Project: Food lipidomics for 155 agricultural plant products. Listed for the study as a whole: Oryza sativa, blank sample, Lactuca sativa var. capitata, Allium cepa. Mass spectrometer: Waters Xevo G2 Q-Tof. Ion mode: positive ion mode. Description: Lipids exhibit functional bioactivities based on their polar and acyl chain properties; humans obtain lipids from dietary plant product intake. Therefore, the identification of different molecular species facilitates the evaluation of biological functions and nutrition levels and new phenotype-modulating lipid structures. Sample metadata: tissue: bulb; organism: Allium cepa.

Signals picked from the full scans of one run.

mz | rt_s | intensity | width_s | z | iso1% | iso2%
815.553 | 167 | 4.2e2 | 2 | 1 | 63 | -
207.154 | 167 | 3.1e2 | 2 | - | - | -
284.293 | 168 | 5.4e2 | 3 | - | - | -
710.468 | 168 | 4.3e2 | 2 | - | - | -
338.345 | 168 | 4.2e2 | 2 | - | - | -
567.380 | 168 | 3.1e2 | 2 | - | - | -
167.034 | 168 | 2.6e2 | 2 | - | - | -
147.931 | 168 | 9.7e2 | 7 | - | - | -
149.024 | 168 | 4.7e2 | 1 | - | - | -
171.148 | 169 | 4.7e2 | 2 | - | - | -
710.481 | 169 | 3.7e2 | 2 | - | - | -
566.381 | 169 | 8.3e2 | 8 | - | - | -
149.019 | 169 | 6.7e2 | 2 | - | - | -
170.125 | 169 | 4.8e2 | 1 | - | - | -
139.044 | 169 | 4.0e2 | 3 | - | - | -
175.147 | 169 | 2.9e2 | 2 | - | - | -
211.172 | 170 | 5.7e2 | 2 | - | - | -
712.485 | 170 | 3.9e2 | 1 | - | - | -
175.150 | 170 | 3.6e2 | 3 | - | - | -
427.398 | 170 | 9.9e2 | 3 | 1 | 24 | -
244.192 | 170 | 9.1e2 | 2 | - | - | -
613.476 | 170 | 7.1e2 | 3 | - | - | -
584.423 | 170 | 7.0e2 | 2 | - | - | -
193.160 | 170 | 5.0e2 | 2 | - | - | -
144.983 | 170 | 3.2e2 | 3 | - | - | -
227.163 | 170 | 3.1e2 | 2 | - | - | -
328.323 | 171 | 7.3e2 | 2 | - | - | -
287.222 | 171 | 4.3e2 | 2 | - | - | -
567.377 | 171 | 3.0e2 | 2 | - | - | -
329.326 | 171 | 2.9e2 | 4 | - | - | -
211.167 | 171 | 3.3e2 | 3 | - | - | -
712.500 | 171 | 4.8e2 | 3 | - | - | -
566.390 | 172 | 6.1e2 | 3 | - | - | -
171.144 | 172 | 6.0e2 | 4 | - | - | -
816.567 | 172 | 3.3e2 | 3 | - | - | -
710.491 | 172 | 3.0e2 | 5 | - | - | -
129.100 | 172 | 2.8e2 | 2 | - | - | -
816.584 | 172 | 4.0e2 | 2 | - | - | -
689.476 | 172 | 3.1e2 | 2 | - | - | -
690.502 | 173 | 4.4e2 | 3 | - | - | -
241.201 | 173 | 9.0e2 | 1 | - | - | -
170.128 | 173 | 6.8e2 | 3 | - | - | -
423.348 | 173 | 5.4e2 | 1 | - | - | -
438.358 | 174 | 6.3e2 | 6 | - | - | -
566.365 | 174 | 3.7e2 | 3 | - | - | -
806.535 | 174 | 2.7e2 | 4 | - | - | -
171.150 | 174 | 4.1e2 | 3 | - | - | -
601.434 | 174 | 6.0e2 | 1 | - | - | -
790.547 | 174 | 5.0e2 | 1 | - | - | -
710.471 | 174 | 3.5e2 | 2 | - | - | -
391.286 | 175 | 8.7e2 | 3 | - | - | -
600.413 | 175 | 8.2e2 | 2 | - | - | -
412.345 | 175 | 2.7e2 | 5 | - | - | -
170.133 | 175 | 6.4e2 | 2 | - | - | -
812.541 | 175 | 3.9e2 | 6 | - | - | -
709.378 | 175 | 3.9e2 | 2 | - | - | -
567.400 | 175 | 2.8e2 | 2 | - | - | -
790.564 | 176 | 6.1e2 | 2 | - | - | -
199.164 | 176 | 5.2e2 | 2 | - | - | -
149.024 | 176 | 6.4e2 | 4 | - | - | -
341.304 | 176 | 3.4e2 | 2 | - | - | -
420.349 | 176 | 3.2e2 | 7 | - | - | -
170.128 | 176 | 9.0e2 | 6 | - | - | -
796.535 | 176 | 5.7e2 | 1 | - | - | -
360.318 | 176 | 5.1e2 | 1 | - | - | -
129.100 | 176 | 3.0e2 | 6 | - | - | -
392.284 | 177 | 3.8e2 | 1 | - | - | -
817.563 | 177 | 3.6e2 | 4 | - | - | -
118.087 | 177 | 3.0e2 | 3 | - | - | -
359.316 | 177 | 6.1e2 | 2 | - | - | -
394.334 | 177 | 4.8e2 | 3 | - | - | -
381.292 | 177 | 4.0e2 | 4 | - | - | -
806.559 | 177 | 3.6e2 | 2 | - | - | -
832.562 | 178 | 5.5e2 | 4 | - | - | -
600.428 | 178 | 3.7e2 | 3 | - | - | -
438.349 | 178 | 4.1e2 | 3 | - | - | -
710.466 | 178 | 2.9e2 | 3 | - | - | -
791.568 | 179 | 3.0e2 | 3 | - | - | -
790.547 | 179 | 7.2e2 | 3 | 1 | 28 | -
817.596 | 179 | 4.9e2 | 2 | - | - | -
833.559 | 179 | 3.4e2 | 3 | - | - | -
394.327 | 179 | 4.5e2 | 1 | - | - | -
144.983 | 180 | 2.8e2 | 2 | - | - | -
832.544 | 180 | 4.0e2 | 2 | - | - | -
328.318 | 180 | 3.5e2 | 4 | - | - | -
817.578 | 180 | 8.2e2 | 6 | - | - | -
660.527 | 180 | 3.1e2 | 5 | - | - | -
310.312 | 181 | 3.1e2 | 3 | - | - | -
199.169 | 181 | 4.0e2 | 2 | - | - | -
219.174 | 181 | 3.7e2 | 3 | - | - | -
710.474 | 182 | 4.9e2 | 7 | - | - | -
328.325 | 182 | 3.8e2 | 3 | - | - | -
118.084 | 182 | 4.5e2 | 3 | - | - | -
788.541 | 183 | 4.9e2 | 4 | - | - | -
789.529 | 183 | 2.7e2 | 4 | - | - | -
445.117 | 183 | 4.2e2 | 4 | - | - | -
261.148 | 184 | 5.3e2 | 7 | - | - | -
422.361 | 184 | 4.1e2 | 4 | - | - | -
414.265 | 185 | 6.2e2 | 7 | - | - | -
436.338 | 185 | 4.8e2 | 8 | 1 | 31 | -
